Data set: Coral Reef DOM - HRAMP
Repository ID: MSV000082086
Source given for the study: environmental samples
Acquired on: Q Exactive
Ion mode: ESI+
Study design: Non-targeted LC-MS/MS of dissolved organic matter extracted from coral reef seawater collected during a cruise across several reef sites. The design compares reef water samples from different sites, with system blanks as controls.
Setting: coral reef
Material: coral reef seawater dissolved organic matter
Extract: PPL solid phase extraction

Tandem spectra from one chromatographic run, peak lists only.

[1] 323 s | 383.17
mass/charge	RelativeIntensity
383.167	999
301.143	335
347.149	311
365.160	297
319.154	286
273.147	205
305.138	186
287.127	178
319.117	169
259.133	163
273.117	162
241.123	162
145.101	151
109.065	149

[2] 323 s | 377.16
mass/charge	RelativeIntensity
377.158	999
359.150	290
313.143	242
331.154	167
285.148	122
225.128	111
341.140	107
267.137	106
299.129	104
243.139	103
359.193	102
253.123	101
295.132	99
271.133	98

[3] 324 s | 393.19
mass/charge	RelativeIntensity
393.192	999
375.144	447
329.138	372
375.182	284
357.132	267
361.125	260
283.133	260
329.175	257
347.150	246
357.170	241
301.143	236
311.127	236
269.118	218
287.127	216

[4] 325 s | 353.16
mass/charge	RelativeIntensity
353.157	999
335.149	543
289.143	511
317.138	475
229.123	375
271.133	352
243.138	348
307.154	287
275.128	253
119.086	238
215.107	238
201.127	222
187.112	218
257.117	211

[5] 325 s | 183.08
mass/charge	RelativeIntensity
98.984	999
127.015	429
155.047	149
183.078	24
123.080	12

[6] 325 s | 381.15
mass/charge	RelativeIntensity
381.152	999
363.144	457
317.138	374
345.171	304
271.132	294
299.127	280
299.164	255
229.122	243
363.181	241
335.149	227
345.133	220
289.143	216
243.138	206
171.117	193

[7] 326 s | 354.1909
mass/charge	RelativeIntensity
337.164	999
319.154	341
301.143	335
354.196	265
273.148	212
275.164	208
255.138	181
336.146	168
337.127	156
319.118	151
283.133	149
175.112	145
259.133	143
117.091	136

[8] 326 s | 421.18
mass/charge	RelativeIntensity
403.181	999
403.136	682
357.136	638
385.164	629
357.167	626
375.142	583
385.123	476
109.065	471
339.159	460
173.096	444
119.086	441
311.127	437
297.148	435
283.132	416

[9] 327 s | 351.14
mass/charge	RelativeIntensity
351.141	999
333.133	401
287.128	370
333.170	290
305.138	281
315.159	279
259.133	248
315.122	241
287.164	239
171.117	195
241.123	192
159.117	185
245.117	176
161.096	166

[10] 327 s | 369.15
mass/charge	RelativeIntensity
369.152	999
351.144	527
305.137	462
287.127	384
333.132	365
259.133	361
245.117	330
273.112	308
199.112	265
241.123	249
291.122	245
323.150	245
231.137	240
231.102	237

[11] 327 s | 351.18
mass/charge	RelativeIntensity
351.178	999
333.132	148
287.128	113
333.170	110
315.158	95
305.138	87
241.123	80
287.164	79
259.133	77
315.122	74
171.117	67
217.122	61
245.117	60
273.112	59

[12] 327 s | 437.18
mass/charge	RelativeIntensity
437.182	999
419.171	354
373.165	264
355.153	235
401.155	182
109.065	160
359.149	145
341.138	145
327.158	145
391.180	142
313.143	137
199.112	136
309.148	133
295.132	132

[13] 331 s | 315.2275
mass/charge	RelativeIntensity
114.091	999
315.228	190
242.175	150
146.118	116
129.091	61
259.201	53
241.191	44
170.118	34
228.159	30
283.201	29
169.134	26
149.060	19
297.217	18
97.065	14

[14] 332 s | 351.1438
mass/charge	RelativeIntensity
351.142	999
333.133	336
287.127	278
333.170	245
315.159	218
305.138	205
259.133	188
171.117	172
287.163	170
199.112	159
241.123	158
157.102	145
315.121	144
269.153	135

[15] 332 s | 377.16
mass/charge	RelativeIntensity
377.158	999
359.149	275
313.143	253
331.154	208
341.138	163
285.148	151
359.188	134
271.132	126
267.138	123
253.122	120
107.085	119
171.117	111
299.128	110
295.132	105

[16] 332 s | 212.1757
mass/charge	RelativeIntensity
170.154	999
212.176	866
152.143	411
110.097	17
109.101	12

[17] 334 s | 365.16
mass/charge	RelativeIntensity
365.157	999
347.149	441
301.143	399
329.138	281
255.138	255
319.154	249
241.123	242
283.132	236
273.148	234
117.055	216
347.186	211
214.151	194
171.117	189
259.133	174

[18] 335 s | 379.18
mass/charge	RelativeIntensity
361.165	999
315.159	854
361.128	679
343.154	661
269.152	495
297.148	475
315.122	445
333.138	431
301.143	429
287.127	417
333.170	414
255.138	392
213.127	387
157.101	380

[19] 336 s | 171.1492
mass/charge	RelativeIntensity
171.149	999
89.071	721
83.086	116

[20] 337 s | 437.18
mass/charge	RelativeIntensity
437.178	999
419.169	381
373.165	283
355.154	258
401.158	242
327.158	222
109.065	193
255.138	177
295.132	175
105.070	164
313.143	163
119.086	159
157.102	157
229.123	153

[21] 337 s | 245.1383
mass/charge	RelativeIntensity
83.086	999
111.080	713
245.138	570
175.097	471
189.112	447
157.086	444
139.075	335
93.070	118
143.107	92
129.091	82
121.065	81
95.086	78
121.101	66
79.054	57

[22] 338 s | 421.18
mass/charge	RelativeIntensity
403.179	999
385.164	748
357.170	684
403.136	544
339.159	510
357.131	452
311.163	419
93.070	405
297.148	399
315.158	387
107.085	386
109.065	384
281.151	382
325.144	373

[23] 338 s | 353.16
mass/charge	RelativeIntensity
353.157	999
289.143	459
335.148	447
317.138	373
271.133	309
243.138	270
229.122	246
215.107	230
307.153	227
275.128	210
261.148	203
187.112	192
161.096	183
159.117	176

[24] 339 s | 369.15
mass/charge	RelativeIntensity
369.151	999
305.138	784
351.144	688
333.133	597
259.133	483
245.117	460
287.128	425
203.107	418
217.123	382
241.122	363
291.123	349
273.112	347
157.101	337
231.139	335

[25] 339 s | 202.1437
mass/charge	RelativeIntensity
170.118	999
125.096	494
97.101	318
107.086	284
135.080	251
153.091	212
142.123	137
83.086	102
152.107	98
124.112	87
79.054	59
93.070	42
171.101	30
81.070	26

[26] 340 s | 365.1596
mass/charge	RelativeIntensity
365.157	999
347.149	358
301.143	291
329.138	206
255.138	186
319.154	182
329.175	180
241.123	177
287.128	158
259.133	157
347.186	153
283.132	153
273.148	141
171.117	127

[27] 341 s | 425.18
mass/charge	RelativeIntensity
425.176	999
407.172	327
389.159	310
361.165	280
343.154	270
283.132	216
329.138	190
287.127	188
173.096	188
107.085	187
229.122	187
390.160	184
297.148	181
315.158	172

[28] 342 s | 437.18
mass/charge	RelativeIntensity
437.177	999
419.168	315
373.163	211
401.154	207
359.148	160
355.153	158
313.142	151
327.158	150
107.086	142
109.065	142
341.138	132
309.147	127
95.049	121
405.150	118

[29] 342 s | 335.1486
mass/charge	RelativeIntensity
335.147	999
317.138	287
81.070	198
271.133	195
289.143	190
317.175	185
243.137	149
229.122	144
157.101	132
119.086	132
299.164	119
318.134	118
299.127	115
171.117	108

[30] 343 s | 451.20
mass/charge	RelativeIntensity
451.206	999
433.147	497
369.171	435
415.178	367
387.185	365
107.085	335
433.198	318
355.155	297
387.138	291
95.049	290
447.348	287
135.080	266
309.148	261
229.123	259

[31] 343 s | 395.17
mass/charge	RelativeIntensity
395.167	999
377.160	551
331.154	441
359.149	432
313.142	403
285.148	258
271.132	254
349.165	246
227.088	227
303.159	215
243.138	211
257.117	208
229.123	203
299.127	196

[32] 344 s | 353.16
mass/charge	RelativeIntensity
353.157	999
335.148	537
317.138	440
289.143	392
229.122	284
271.133	275
243.138	260
307.154	246
275.127	222
109.065	201
215.108	199
119.086	196
261.147	190
145.101	186

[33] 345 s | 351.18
mass/charge	RelativeIntensity
351.179	999
333.170	312
333.132	311
315.158	277
287.127	268
305.138	264
259.133	256
157.101	226
287.164	220
245.117	208
241.122	191
273.148	181
269.153	176
173.096	166

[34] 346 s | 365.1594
mass/charge	RelativeIntensity
365.157	999
347.148	435
301.143	346
319.154	266
329.138	242
241.123	213
255.138	193
347.186	188
259.132	176
287.127	173
329.174	169
273.148	163
283.132	163
171.117	146

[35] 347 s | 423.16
mass/charge	RelativeIntensity
423.161	999
405.198	297
405.147	292
359.147	234
341.176	187
387.186	163
359.189	161
299.127	150
387.136	148
341.138	147
313.142	144
161.096	135
345.133	133
257.118	132

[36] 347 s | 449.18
mass/charge	RelativeIntensity
449.179	999
431.165	221
447.348	149
413.151	119
95.049	119
367.154	104
157.101	102
107.085	101
109.065	98
385.165	96
143.085	95
133.101	92
321.148	92
81.070	90

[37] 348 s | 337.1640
mass/charge	RelativeIntensity
337.162	999
319.154	388
273.148	349
301.142	279
231.138	219
291.158	196
133.101	196
173.133	190
245.153	188
255.137	185
171.117	185
157.102	171
259.133	166
145.101	165

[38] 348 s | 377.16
mass/charge	RelativeIntensity
377.158	999
359.149	222
313.143	165
331.154	159
285.148	118
341.138	114
359.187	96
225.128	93
313.179	85
271.132	82
269.154	79
211.113	79
145.101	75
267.137	75

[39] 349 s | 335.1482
mass/charge	RelativeIntensity
335.147	999
317.138	283
289.143	244
271.132	198
317.175	191
243.138	173
229.122	146
299.127	132
171.117	117
159.117	112
157.101	107
299.163	106
145.101	98
215.108	97

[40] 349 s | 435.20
mass/charge	RelativeIntensity
435.206	999
417.188	909
417.142	864
371.147	596
399.186	546
399.133	541
371.188	535
389.154	516
339.157	466
95.049	452
173.095	452
373.160	451
109.064	449
353.172	429

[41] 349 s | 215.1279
mass/charge	RelativeIntensity
95.086	999
103.039	242
215.128	232
159.102	155
141.091	89
123.080	45
97.065	30
81.070	23
93.070	20
79.054	14
105.070	12

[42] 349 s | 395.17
mass/charge	RelativeIntensity
395.168	999
377.157	435
331.154	434
359.149	390
313.142	343
285.148	244
271.133	232
349.165	213
317.138	201
303.158	199
257.117	196
359.187	192
243.138	185
299.127	175

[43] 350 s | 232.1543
mass/charge	RelativeIntensity
140.107	999
95.086	589
232.154	414
97.101	287
214.144	179
215.128	165
123.081	148
197.117	119
122.096	111
158.118	60
112.112	58
103.039	51
81.070	48
105.070	28

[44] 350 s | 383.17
mass/charge	RelativeIntensity
383.166	999
365.159	741
319.154	738
347.149	698
301.143	553
273.148	495
191.107	479
219.102	429
287.127	417
259.132	412
173.096	411
329.137	396
189.091	383
255.137	370

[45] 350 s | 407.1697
mass/charge	RelativeIntensity
407.168	999
389.155	238
217.179	235
347.196	207
343.154	180
297.148	136
216.175	132
325.143	126
371.147	115
315.159	113
361.165	105
389.198	101
269.153	97
255.139	94

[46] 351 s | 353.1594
mass/charge	RelativeIntensity
353.157	999
335.148	569
289.143	433
229.122	359
317.138	359
243.137	288
271.132	276
215.108	267
307.154	256
275.127	239
247.133	228
159.117	222
261.149	214
257.117	209

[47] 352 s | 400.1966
mass/charge	RelativeIntensity
365.159	999
347.149	704
319.153	560
383.170	462
301.143	381
337.164	350
273.148	293
259.133	274
329.138	255
287.127	251
347.186	250
305.138	243
365.198	212
291.159	210

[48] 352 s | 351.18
mass/charge	RelativeIntensity
351.179	999
333.132	474
333.170	418
287.163	374
287.127	315
259.133	306
315.158	305
305.138	255
171.117	249
269.153	239
107.086	218
157.101	217
159.117	215
145.101	209

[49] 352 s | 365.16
mass/charge	RelativeIntensity
365.157	999
347.149	360
301.143	310
319.154	225
329.138	195
347.186	175
273.148	163
241.122	159
287.128	154
283.133	151
329.174	148
171.117	137
119.085	136
255.138	133

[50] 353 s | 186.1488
mass/charge	RelativeIntensity
186.149	999
137.096	890
109.101	753
95.086	667
119.086	478
154.123	334
91.054	222
93.070	206
134.096	132
136.112	85
112.112	54
81.070	48
100.076	40
79.054	36

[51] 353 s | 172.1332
mass/charge	RelativeIntensity
109.101	999
155.107	169
119.086	81
137.096	69
95.086	66
83.086	50
81.070	48
111.080	41
91.054	29
172.133	29
93.070	26
85.065	24

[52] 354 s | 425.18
mass/charge	RelativeIntensity
361.164	999
389.158	984
407.169	925
343.155	780
283.132	735
329.137	663
109.065	621
255.139	604
287.128	593
301.142	591
105.070	573
408.170	561
157.101	549
241.123	535

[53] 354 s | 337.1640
mass/charge	RelativeIntensity
337.163	999
319.153	436
273.148	344
301.142	294
171.117	241
291.159	227
231.138	225
259.133	204
245.154	189
319.116	188
255.137	187
213.127	181
227.143	166
245.117	158

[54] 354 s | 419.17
mass/charge	RelativeIntensity
419.168	999
401.153	169
401.206	112
373.164	98
355.153	90
119.086	77
309.148	68
357.169	67
267.138	67
327.159	65
341.138	63
355.192	63
383.148	62
313.143	62

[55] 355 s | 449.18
mass/charge	RelativeIntensity
449.175	999
431.165	217
385.159	123
387.176	106
447.345	106
109.064	100
173.095	94
211.111	93
325.141	92
107.085	89
339.158	87
93.070	85
343.151	85
417.152	84

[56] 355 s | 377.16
mass/charge	RelativeIntensity
377.158	999
359.149	260
331.154	163
313.143	161
359.187	130
285.148	126
225.128	102
341.138	95
271.133	87
267.137	86
341.177	85
299.128	85
211.112	83
253.123	83

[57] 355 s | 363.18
mass/charge	RelativeIntensity
363.179	999
345.170	360
327.159	217
299.164	205
345.133	201
225.073	201
317.137	171
257.154	170
317.175	168
285.148	142
299.127	138
197.133	136
271.133	133
145.101	128

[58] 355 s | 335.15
mass/charge	RelativeIntensity
335.146	999
317.138	306
235.169	283
317.175	283
289.143	273
271.133	248
257.125	224
243.138	212
229.122	171
119.086	170
299.163	161
271.165	160
303.133	158
161.096	154

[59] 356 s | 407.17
mass/charge	RelativeIntensity
407.168	999
389.153	261
173.081	187
343.154	173
325.143	151
297.147	148
371.145	147
361.164	138
315.158	130
107.086	125
145.101	119
301.143	111
389.197	109
375.141	103

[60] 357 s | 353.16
mass/charge	RelativeIntensity
353.157	999
335.148	619
289.143	480
271.132	369
317.138	358
229.122	304
307.154	297
275.127	281
243.138	280
187.112	236
317.174	216
215.107	216
171.117	213
119.086	206

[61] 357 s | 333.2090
mass/charge	RelativeIntensity
333.212	999
95.086	128
315.159	125
119.086	116
287.164	98
269.153	91
81.070	89
107.086	83
109.101	81
105.070	80
273.147	80
189.164	74
133.101	71
93.070	69

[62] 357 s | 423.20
mass/charge	RelativeIntensity
423.204	999
405.147	473
405.198	373
359.147	366
341.175	345
387.184	338
313.143	296
299.127	281
359.186	266
387.137	262
119.086	250
241.124	247
271.133	242
107.085	239

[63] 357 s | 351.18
mass/charge	RelativeIntensity
351.179	999
333.170	466
333.132	386
315.158	357
287.128	331
287.164	319
305.137	266
217.123	223
241.123	222
269.153	219
171.117	218
157.101	207
305.174	205
145.101	196

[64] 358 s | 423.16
mass/charge	RelativeIntensity
423.161	999
405.154	245
405.201	189
341.175	184
359.185	174
387.182	168
359.151	152
267.138	137
313.179	136
109.065	135
313.142	133
317.138	130
341.137	127
285.148	127

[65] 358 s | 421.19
mass/charge	RelativeIntensity
421.184	999
403.176	307
357.170	246
385.165	196
311.164	176
339.159	167
375.184	134
297.148	131
109.065	126
403.135	123
269.153	117
343.157	110
325.143	109
283.132	109

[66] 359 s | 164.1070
mass/charge	RelativeIntensity
164.107	999
119.049	560
94.065	216
93.070	76
91.054	18
109.065	14
100.024	12
122.060	6

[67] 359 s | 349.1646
mass/charge	RelativeIntensity
349.163	999
331.154	386
285.148	216
303.158	211
313.143	192
257.153	180
317.147	158
243.138	156
331.190	145
119.085	141
183.117	132
271.133	129
187.112	120
215.107	118

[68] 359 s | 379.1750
mass/charge	RelativeIntensity
379.174	999
361.164	398
315.158	282
343.154	238
255.138	186
301.143	177
269.153	171
273.148	163
297.148	161
333.170	159
361.126	147
287.128	143
315.122	129
157.101	126

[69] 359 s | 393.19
mass/charge	RelativeIntensity
393.190	999
375.143	403
375.181	312
329.138	265
357.170	260
329.175	219
301.143	211
315.159	210
347.146	199
109.065	181
283.133	176
157.101	167
311.159	161
357.132	161

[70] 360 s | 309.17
mass/charge	RelativeIntensity
97.065	999
309.167	627
259.133	189
291.159	184
291.122	164
81.070	148
245.117	146
141.091	145
217.122	137
263.127	130
95.086	127
109.065	127
171.117	126
123.080	123

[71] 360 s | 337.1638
mass/charge	RelativeIntensity
337.163	999
319.153	456
273.148	327
301.143	278
231.138	212
259.133	207
213.128	200
217.122	186
227.143	179
159.117	175
255.139	171
157.101	171
291.159	166
171.117	164

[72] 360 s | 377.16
mass/charge	RelativeIntensity
377.157	999
359.149	157
313.143	150
359.185	147
331.154	130
285.149	123
271.133	87
211.112	87
313.179	85
341.176	83
119.086	75
267.138	74
145.101	72
171.117	71

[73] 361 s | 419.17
mass/charge	RelativeIntensity
419.167	999
401.152	174
355.153	94
133.101	86
401.197	86
373.162	83
161.096	79
355.191	75
327.158	75
107.086	73
157.101	66
119.085	65
145.101	64
295.132	63

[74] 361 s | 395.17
mass/charge	RelativeIntensity
395.168	999
377.160	578
331.154	350
359.149	321
313.143	290
285.148	270
349.165	215
317.138	203
303.158	194
363.142	187
359.186	185
171.116	184
257.117	179
289.143	175

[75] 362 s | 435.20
mass/charge	RelativeIntensity
417.153	999
417.200	899
371.187	865
123.080	702
399.182	663
373.164	639
119.086	632
199.111	578
107.086	575
93.070	554
109.065	553
353.176	551
283.131	544
325.142	537

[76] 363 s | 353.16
mass/charge	RelativeIntensity
353.157	999
335.148	465
289.143	373
243.138	320
229.123	309
317.138	280
271.133	259
307.154	234
187.112	233
317.174	222
335.185	218
261.148	213
157.101	205
159.117	202

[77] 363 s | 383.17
mass/charge	RelativeIntensity
383.165	999
347.148	810
301.142	796
365.159	774
319.154	740
273.148	610
287.127	572
259.133	536
133.101	529
245.116	506
337.164	504
305.137	502
203.107	497
348.151	485

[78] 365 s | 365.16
mass/charge	RelativeIntensity
365.157	999
347.149	367
301.143	283
319.153	218
329.174	202
329.137	199
301.179	197
347.186	192
241.123	168
273.148	167
255.138	162
157.102	144
185.132	141
283.135	134

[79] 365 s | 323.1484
mass/charge	RelativeIntensity
323.147	999
305.137	317
305.174	256
259.133	221
231.138	191
265.143	169
287.163	169
171.117	167
217.123	167
109.065	163
277.143	161
159.117	159
245.117	148
161.096	148

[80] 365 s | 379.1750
mass/charge	RelativeIntensity
379.174	999
361.165	393
315.158	315
343.154	260
255.138	197
297.148	185
269.153	180
333.170	158
301.143	152
133.101	145
361.126	144
227.143	134
287.164	133
229.122	133

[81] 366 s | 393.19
mass/charge	RelativeIntensity
393.190	999
375.181	383
375.142	336
329.175	278
329.138	258
357.170	206
347.149	206
301.142	174
255.138	174
199.112	171
311.163	167
269.153	166
283.132	152
315.158	151

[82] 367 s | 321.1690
mass/charge	RelativeIntensity
321.168	999
303.159	396
257.153	234
285.148	195
275.164	191
243.139	164
303.121	158
275.128	157
159.117	152
119.085	148
145.101	148
229.097	144
187.112	138
289.116	133

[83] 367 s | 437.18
mass/charge	RelativeIntensity
419.164	999
373.164	915
355.154	760
401.153	631
295.132	617
267.139	597
313.143	594
107.085	587
341.138	525
109.065	522
359.148	510
327.159	510
401.197	488
145.101	488

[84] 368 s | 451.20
mass/charge	RelativeIntensity
451.197	999
433.190	197
387.182	182
241.122	153
109.065	151
369.171	141
159.080	141
327.159	141
83.049	137
433.144	136
107.085	135
133.101	135
309.147	134
131.086	127

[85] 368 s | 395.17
mass/charge	RelativeIntensity
395.168	999
377.157	355
331.154	331
359.149	280
285.148	279
313.142	224
303.159	218
289.143	185
317.138	183
349.165	182
257.153	171
145.101	165
157.102	163
271.133	161

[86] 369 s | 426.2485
mass/charge	RelativeIntensity
96.081	999
408.239	612
426.253	428
114.091	172
391.178	160
97.065	154
184.097	142
79.054	116
249.149	113
94.065	112
277.144	111
231.138	107
95.049	102
189.127	93

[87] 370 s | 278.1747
mass/charge	RelativeIntensity
278.175	999
81.070	544
109.065	294
170.118	176
152.107	86
79.055	80
107.086	59
153.091	42
260.163	31
260.128	31
232.170	28
126.091	27
135.080	25
110.060	25

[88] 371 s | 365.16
mass/charge	RelativeIntensity
365.157	999
347.148	335
301.143	278
347.186	236
329.138	219
255.138	185
329.175	177
319.154	172
273.148	157
119.086	154
171.116	145
283.132	145
301.179	140
241.122	136

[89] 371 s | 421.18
mass/charge	RelativeIntensity
421.184	999
403.175	180
357.169	169
385.162	119
339.159	97
311.163	93
145.101	86
329.174	84
107.085	79
343.154	78
297.148	77
157.101	76
315.156	75
269.153	75

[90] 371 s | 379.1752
mass/charge	RelativeIntensity
379.174	999
361.165	353
315.159	274
343.155	194
297.148	185
301.143	170
333.169	160
269.153	147
255.137	138
157.101	127
287.163	124
161.096	118
241.122	112
145.101	110

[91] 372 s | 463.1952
mass/charge	RelativeIntensity
463.198	999
445.183	191
447.344	156
173.096	145
157.101	137
399.181	123
145.101	120
95.086	120
93.070	117
97.065	115
159.081	114
133.101	99
81.070	96
123.081	95
